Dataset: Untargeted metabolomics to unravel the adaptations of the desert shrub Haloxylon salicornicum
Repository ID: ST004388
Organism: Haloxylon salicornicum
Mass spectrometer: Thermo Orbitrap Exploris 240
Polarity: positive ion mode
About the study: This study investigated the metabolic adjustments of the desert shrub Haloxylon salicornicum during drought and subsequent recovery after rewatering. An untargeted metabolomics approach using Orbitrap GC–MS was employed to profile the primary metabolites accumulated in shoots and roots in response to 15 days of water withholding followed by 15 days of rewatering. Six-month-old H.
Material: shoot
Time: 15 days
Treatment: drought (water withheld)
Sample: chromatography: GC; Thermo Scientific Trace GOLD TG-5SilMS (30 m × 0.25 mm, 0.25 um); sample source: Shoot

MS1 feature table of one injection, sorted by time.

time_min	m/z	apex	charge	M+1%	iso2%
6.48	79.042	9.8e6	1	8	-
6.50	73.047	7.1e7	-	-	-
6.50	79.042	9.6e6	-	-	-
6.50	177.076	1.2e7	-	-	-
6.51	79.042	1.0e7	-	-	-
6.52	142.068	1.4e7	-	-	-
6.63	174.113	2.1e7	-	-	-
6.64	73.047	3.0e7	-	-	-
6.64	79.042	9.9e6	1	6	-
6.67	79.042	9.7e6	-	-	-
6.68	59.031	1.7e7	-	-	-
6.69	75.044	1.2e7	-	-	-
6.69	77.005	1.7e7	-	-	-
6.69	58.995	1.4e7	-	-	-
6.69	75.044	1.8e7	-	-	-
6.69	58.995	2.1e7	-	-	-
6.70	61.011	6.1e7	-	-	-
6.70	77.005	2.7e7	-	-	-
6.70	43.000	3.1e7	-	-	-
6.70	75.044	2.8e7	1	7	-
6.71	59.031	5.7e7	-	-	-
6.71	77.005	3.5e7	-	-	-
6.71	149.184	9.6e6	-	-	-
6.71	55.000	1.1e7	-	-	-
6.71	149.061	7.3e7	1	4	-
6.71	74.046	4.5e7	-	-	-
6.71	133.013	3.8e7	-	-	-
6.71	74.972	1.9e7	-	-	-
6.71	103.003	1.3e7	-	-	-
6.71	169.052	2.0e7	-	-	-
6.71	117.019	1.4e7	-	-	-
6.71	75.044	3.1e7	-	-	-
6.71	121.014	1.7e7	-	-	-
6.71	86.096	1.1e7	-	-	-
6.71	88.951	2.2e7	-	-	-
6.71	120.977	2.1e7	-	-	-
6.71	137.008	9.4e6	-	-	-
6.71	59.031	6.4e7	1	3	-
6.71	58.995	3.6e7	-	-	-
6.71	168.054	2.9e7	-	-	-
6.72	245.033	3.7e7	-	-	-
6.72	58.023	1.5e7	-	-	-
6.72	151.024	5.2e7	-	-	-
6.72	72.039	1.9e7	-	-	-
6.72	74.018	1.5e7	-	-	-
6.72	115.003	1.5e7	-	-	-
6.72	102.967	1.0e7	-	-	-
6.73	77.005	3.3e7	-	-	-
6.74	43.000	4.4e7	-	-	-
6.74	74.972	1.9e7	-	-	-
6.74	59.031	7.1e7	-	-	-
6.74	131.034	6.6e7	-	-	-
6.74	44.979	6.1e7	-	-	-
6.74	227.022	5.4e7	-	-	-
6.74	46.995	4.6e7	-	-	-
6.74	91.057	4.1e7	-	-	-
6.74	58.995	3.4e7	-	-	-
6.74	118.998	2.1e7	-	-	-
6.74	62.990	1.1e7	-	-	-
6.74	104.982	1.1e7	-	-	-
6.74	92.992	1.2e7	-	-	-
6.74	59.031	6.2e7	-	-	-
6.75	79.042	9.3e6	-	-	-
6.77	79.042	9.6e6	1	7	-
6.78	59.031	1.1e7	-	-	-
6.79	75.026	4.3e7	-	-	-
6.80	59.031	1.4e7	-	-	-
6.80	61.011	1.6e7	-	-	-
6.80	75.044	1.0e7	1	5	-
6.81	75.044	1.3e7	1	4	7
6.81	117.019	1.0e7	-	-	-
6.81	265.020	6.1e7	-	-	-
6.81	209.012	3.6e7	-	-	-
6.81	61.011	2.0e7	-	-	-
6.81	267.999	2.0e7	-	-	-
6.81	59.031	1.7e7	-	-	-
6.81	46.995	1.2e7	-	-	-
6.81	283.030	5.9e7	1	23	-
6.81	45.016	4.8e7	-	-	-
6.81	91.057	1.8e7	1	5	6
6.81	74.046	1.8e7	1	5	-
6.81	210.991	1.0e7	-	-	-
6.81	248.989	3.1e7	-	-	-
6.81	191.001	1.6e7	-	-	-
6.81	266.020	1.4e7	-	-	-
6.81	369.122	4.4e7	1	38	22
6.81	225.043	2.9e7	-	-	-
6.81	207.032	1.6e7	-	-	-
6.81	223.027	1.4e7	-	-	-
6.81	268.997	1.2e7	1	21	8
6.81	74.050	1.1e7	-	-	-
6.82	75.026	4.0e7	-	-	-
6.84	79.042	9.9e6	-	-	-
6.84	75.026	3.7e7	-	-	-
6.85	75.026	3.4e7	-	-	-
6.87	79.042	9.5e6	-	-	-
6.88	73.047	6.7e7	-	-	-
6.90	77.005	1.5e7	-	-	-
6.90	77.005	2.3e7	-	-	-
6.90	61.011	2.9e7	-	-	-
6.91	59.031	4.8e7	1	3	-
6.91	75.026	5.6e7	-	-	-
6.91	45.016	3.5e7	-	-	-
6.91	165.057	1.5e7	1	9	-
6.91	74.046	1.1e7	-	-	-
6.91	134.993	2.6e7	-	-	-
6.91	196.985	1.8e7	-	-	-
6.91	115.003	1.3e7	-	-	-
6.91	43.000	1.1e7	-	-	-
6.91	133.050	5.8e7	-	-	-
6.91	59.031	5.2e7	-	-	-
6.91	61.011	3.4e7	-	-	-
6.91	164.060	1.9e7	1	7	7
6.91	137.009	1.6e7	-	-	-
6.91	106.971	1.3e7	-	-	-
6.91	122.966	1.3e7	-	-	-
6.91	212.037	1.1e7	-	-	-
6.91	91.057	1.1e7	-	-	-
6.91	133.014	5.5e7	-	-	-
6.91	45.016	3.7e7	-	-	-
6.91	120.977	2.3e7	-	-	-
6.91	44.979	1.9e7	-	-	-
6.91	154.983	1.9e7	-	-	-
6.91	171.014	1.8e7	-	-	-
6.91	169.035	1.7e7	-	-	-
6.91	138.988	1.5e7	-	-	-
6.91	120.987	1.5e7	-	-	-
6.91	209.021	1.4e7	-	-	-
6.91	135.029	1.4e7	-	-	-
6.91	46.995	1.3e7	-	-	-
6.91	180.954	1.1e7	-	-	-
6.91	256.071	1.1e7	1	17	-
6.91	181.071	5.1e7	-	-	-
6.91	77.005	2.9e7	-	-	-
6.91	198.964	2.8e7	-	-	-
6.91	89.042	2.2e7	1	3	4
6.91	166.974	1.2e7	-	-	-
6.91	118.998	1.2e7	-	-	-
6.91	152.023	1.1e7	1	9	-
6.91	180.990	1.1e7	-	-	-
6.91	196.005	1.0e7	-	-	-
6.91	229.011	9.4e6	-	-	-
6.91	167.029	1.0e7	-	-	-
6.91	212.001	1.0e7	-	-	-
6.95	79.042	9.7e6	-	-	-
6.95	79.042	1.1e7	1	8	-
6.96	68.049	1.6e7	-	-	-
6.96	79.042	1.3e7	-	-	-
6.96	110.060	1.2e7	1	7	-
6.96	71.068	1.3e7	-	-	-
6.97	73.047	6.3e7	-	-	-
6.97	61.010	9.4e6	-	-	-
6.97	46.995	1.2e7	-	-	-
6.97	68.049	2.2e7	-	-	-
6.98	46.995	1.2e7	-	-	-
6.98	61.011	9.5e6	-	-	-
6.98	103.021	2.4e7	1	3	-
6.99	46.995	1.2e7	-	-	-
6.99	61.011	1.0e7	-	-	-
7.00	61.011	1.1e7	-	-	-
7.00	86.096	1.8e7	1	6	-
7.00	45.016	1.6e7	-	-	-
7.00	239.095	1.2e7	1	21	-
7.00	225.059	9.8e6	1	20	11
7.00	221.084	2.6e7	-	-	-
7.00	248.059	1.6e7	1	19	11
7.00	336.130	1.1e7	1	30	-
7.01	46.995	1.1e7	-	-	-
7.02	46.995	9.4e6	-	-	-
7.02	142.061	1.2e7	-	-	-
7.05	68.049	1.0e7	-	-	-
7.05	68.049	9.9e6	-	-	-
7.12	45.016	9.4e6	-	-	-
7.12	46.995	9.4e6	-	-	-
7.12	75.026	6.4e7	-	-	-
7.12	170.063	2.6e7	1	7	1
7.12	113.065	9.6e6	1	5	4
7.13	79.042	9.7e6	-	-	-
7.14	79.042	9.6e6	-	-	-
7.15	79.042	9.4e6	-	-	-
7.19	150.044	1.4e7	1	7	3
7.20	172.061	2.7e7	-	-	-
7.20	188.092	1.1e7	1	12	7
7.20	151.042	1.1e7	-	-	-
7.20	147.066	4.1e7	-	-	-
7.20	167.055	1.6e7	-	-	-
7.20	216.087	1.1e7	1	14	7
7.20	45.016	1.1e7	1	2	-
7.23	73.047	4.8e7	-	-	-
7.27	57.070	9.9e6	-	-	-
7.28	46.995	2.2e7	-	-	-
7.28	45.016	3.0e7	-	-	-
7.28	61.011	2.4e7	-	-	-
7.28	91.057	1.4e7	-	-	-
7.29	77.005	1.0e7	-	-	-
7.29	44.979	1.3e7	-	-	-
7.29	46.995	3.1e7	-	-	-
7.29	43.054	2.0e7	-	-	-
7.29	91.057	1.6e7	-	-	-
7.29	45.016	4.0e7	-	-	-
7.29	74.046	1.8e7	-	-	-
7.29	43.000	1.4e7	-	-	-
7.29	131.034	1.3e7	-	-	-
7.29	55.054	1.2e7	-	-	-
7.29	143.016	1.1e7	1	5	-
7.29	99.026	9.8e6	-	-	-
7.29	151.042	6.1e7	-	-	-
7.29	151.024	3.1e7	-	-	-
7.29	61.011	2.9e7	-	-	-
7.29	72.039	1.7e7	-	-	-
7.29	133.014	1.6e7	-	-	-
7.29	233.066	1.0e7	-	-	-
7.29	217.035	9.5e6	1	15	7
7.29	148.066	2.2e7	1	13	4
7.29	41.039	2.2e7	-	-	-
7.29	56.062	1.3e7	-	-	-
7.29	59.031	1.3e7	-	-	-
7.30	77.005	9.8e6	-	-	-
7.30	70.065	2.3e7	-	-	-
7.30	85.101	1.6e7	-	-	-
7.30	70.078	1.4e7	1	9	-
7.30	43.054	5.4e7	-	-	-
7.30	41.039	4.1e7	1	4	-
7.30	85.101	2.0e7	1	6	-
7.30	43.054	6.0e7	1	4	-
7.30	55.054	3.2e7	1	5	-
7.30	70.065	2.2e7	-	-	-
7.30	56.062	2.1e7	-	-	-
7.30	69.070	1.7e7	1	6	-
7.30	70.078	1.5e7	-	-	-
7.31	71.086	5.5e7	-	-	-
7.31	43.054	5.5e7	-	-	-
7.31	56.062	1.9e7	1	5	-
7.31	41.039	2.4e7	-	-	-
7.35	73.047	3.6e7	-	-	-
7.35	73.047	3.6e7	-	-	-
7.40	43.054	1.1e7	1	4	-
7.41	170.063	1.8e7	1	7	3
7.49	45.016	2.7e7	-	-	-
7.49	43.000	9.8e6	-	-	-
7.49	72.039	1.7e7	1	10	4
7.50	74.046	1.6e7	1	4	3
7.50	53.039	1.2e7	-	-	-
7.50	151.024	5.8e7	-	-	-
7.50	244.094	5.5e7	1	17	7
7.50	45.016	3.9e7	-	-	-
7.50	133.014	1.9e7	-	-	-
7.50	61.011	1.6e7	-	-	-
7.50	229.071	1.4e7	1	16	6
7.50	91.057	1.3e7	1	4	4
7.50	43.000	1.1e7	-	-	-
7.50	170.076	9.6e6	1	9	3
7.50	147.066	1.4e7	1	3	9
7.50	155.052	1.3e7	1	7	13
7.50	53.039	1.2e7	1	5	-
7.50	243.087	1.2e7	-	-	-
7.54	169.031	1.0e7	1	8	4
7.55	73.047	2.0e7	-	-	-
7.58	73.047	2.4e7	-	-	-
7.59	73.047	2.6e7	-	-	-
7.63	73.047	3.1e7	-	-	-
7.64	147.066	2.5e7	-	-	-
7.64	217.071	2.1e7	1	15	-
7.65	167.055	1.2e7	-	-	-
7.75	45.016	2.9e7	-	-	-
7.75	89.042	2.1e7	-	-	-
7.75	74.046	1.5e7	1	6	-
7.75	91.057	1.2e7	1	4	-
7.76	61.011	2.4e7	-	-	-
7.76	151.042	1.8e7	-	-	-
7.76	147.066	6.8e7	-	-	-
7.76	62.990	1.4e7	-	-	-
7.76	45.016	3.5e7	-	-	-
7.76	46.995	2.8e7	-	-	-
7.76	167.055	2.3e7	-	-	-
7.76	150.044	2.3e7	1	7	-
7.76	248.077	4.5e7	1	16	7
7.76	59.031	3.9e7	-	-	-
7.76	89.042	2.7e7	-	-	-
7.76	100.021	2.0e7	1	4	4
7.76	91.057	1.3e7	-	-	-
7.76	220.082	1.1e7	-	-	-
7.76	43.000	1.0e7	-	-	-
7.91	105.034	5.4e7	1	8	1
7.91	179.052	4.9e7	1	10	3
7.91	77.039	4.5e7	1	7	-
7.91	75.026	6.1e7	1	2	-
7.91	135.063	2.9e7	1	6	3
7.91	51.023	1.0e7	1	5	-
7.95	45.016	1.1e7	-	-	-
7.96	167.056	1.5e7	-	-	-
7.96	221.048	1.1e7	1	15	11
7.96	147.066	3.9e7	-	-	-
7.96	45.016	1.4e7	1	2	4
7.96	150.044	1.3e7	1	7	-
7.96	151.042	1.0e7	-	-	-
7.96	61.011	9.5e6	1	1	-
8.05	88.058	9.5e6	1	4	-
8.05	132.084	3.1e7	1	4	4
8.05	88.058	1.0e7	1	4	4
8.14	45.016	2.1e7	-	-	-
8.15	86.042	1.3e7	-	-	-
8.15	75.026	5.4e7	1	3	-
8.15	74.046	1.6e7	1	4	-
8.15	167.055	1.3e7	-	-	-
8.15	147.066	3.6e7	-	-	-
8.15	45.016	3.0e7	1	1	4
8.15	150.045	1.2e7	1	8	-
8.16	176.109	2.5e7	1	9	2
8.16	104.053	1.9e7	1	4	-
8.16	91.057	1.8e7	1	4	-
8.16	151.042	1.1e7	-	-	-
8.16	100.058	4.6e7	1	4	4
8.16	175.113	4.1e7	-	-	-
8.16	86.042	2.0e7	1	3	3
8.16	61.011	1.7e7	-	-	-
8.16	133.050	1.5e7	-	-	-
8.19	61.011	1.7e7	-	-	-
8.19	59.031	1.0e7	-	-	-
8.19	45.016	3.8e7	-	-	-
8.19	84.081	2.5e7	1	7	-
8.20	77.005	1.3e7	-	-	-
8.20	59.031	2.1e7	-	-	-
8.20	75.026	4.1e7	-	-	-
8.20	75.044	2.3e7	-	-	-
8.20	61.011	4.6e7	-	-	-
8.20	74.046	3.3e7	-	-	-
8.21	61.011	4.1e7	-	-	-
8.22	75.044	2.3e7	-	-	-
8.22	61.011	5.6e7	-	-	-
8.23	59.031	3.1e7	-	-	-
8.23	75.044	3.0e7	-	-	-
8.23	189.088	1.0e7	-	-	-
8.23	77.005	1.8e7	-	-	-
8.23	61.011	6.2e7	-	-	-
8.24	77.005	2.0e7	-	-	-
8.24	59.031	3.3e7	-	-	-
8.24	192.980	2.2e7	-	-	-
8.24	120.987	1.0e7	-	-	-
8.24	75.044	3.2e7	-	-	-
8.24	225.043	3.0e7	-	-	-
8.24	285.036	1.8e7	-	-	-
8.25	196.975	1.1e7	-	-	-
8.25	59.031	3.1e7	-	-	-
8.25	298.064	1.1e7	-	-	-
8.25	134.993	1.7e7	-	-	-
8.25	115.003	2.2e7	-	-	-
8.25	210.011	1.6e7	-	-	-
8.26	59.031	3.4e7	-	-	-
8.26	75.044	3.3e7	-	-	-
8.26	267.009	2.2e7	-	-	-
8.26	302.070	3.7e7	-	-	-
8.26	59.031	3.6e7	-	-	-
8.26	171.014	1.3e7	-	-	-
8.26	269.025	1.3e7	-	-	-
8.26	252.994	1.1e7	-	-	-
8.26	284.040	3.6e7	-	-	-
8.26	226.055	2.2e7	-	-	-
8.26	166.974	1.2e7	-	-	-
8.26	227.050	1.2e7	-	-	-
8.27	210.990	2.3e7	-	-	-
8.27	227.033	1.8e7	-	-	-
8.27	75.044	3.7e7	-	-	-
8.27	180.954	2.2e7	-	-	-
8.27	212.997	1.1e7	-	-	-
8.27	46.015	1.1e7	-	-	-
8.27	229.001	2.4e7	-	-	-
8.27	77.005	2.3e7	-	-	-
8.27	138.988	1.5e7	-	-	-
8.27	189.022	1.1e7	-	-	-
8.28	153.003	6.1e7	-	-	-
8.28	229.012	1.6e7	1	18	-
8.28	172.993	1.1e7	-	-	-
8.28	191.001	4.2e7	-	-	-
8.28	154.983	3.0e7	-	-	-
8.28	182.969	2.1e7	-	-	-
8.28	221.085	1.2e7	-	-	-
8.28	120.977	2.2e7	-	-	-
8.28	122.966	9.4e6	-	-	-
8.28	43.000	4.9e7	-	-	-
8.28	207.032	4.2e7	-	-	-
8.28	198.964	6.0e7	-	-	-
8.28	227.022	1.9e7	-	-	-
8.28	212.001	1.9e7	-	-	-
8.29	75.044	3.6e7	-	-	-
8.29	46.995	3.5e7	-	-	-
8.29	137.009	1.6e7	-	-	-
8.29	75.044	4.7e7	-	-	-
8.30	217.108	4.6e7	-	-	-
8.30	169.035	3.0e7	-	-	-
8.30	77.042	1.6e7	-	-	-
8.30	118.036	1.5e7	1	14	-
8.30	55.054	1.3e7	-	-	-
8.30	90.041	9.4e6	-	-	-
8.30	204.100	6.1e7	-	-	-
8.30	133.050	5.5e7	-	-	-
8.30	175.061	5.2e7	-	-	-
8.30	218.116	4.8e7	1	14	7
8.30	203.092	4.0e7	-	-	-
8.30	103.057	4.0e7	1	5	4
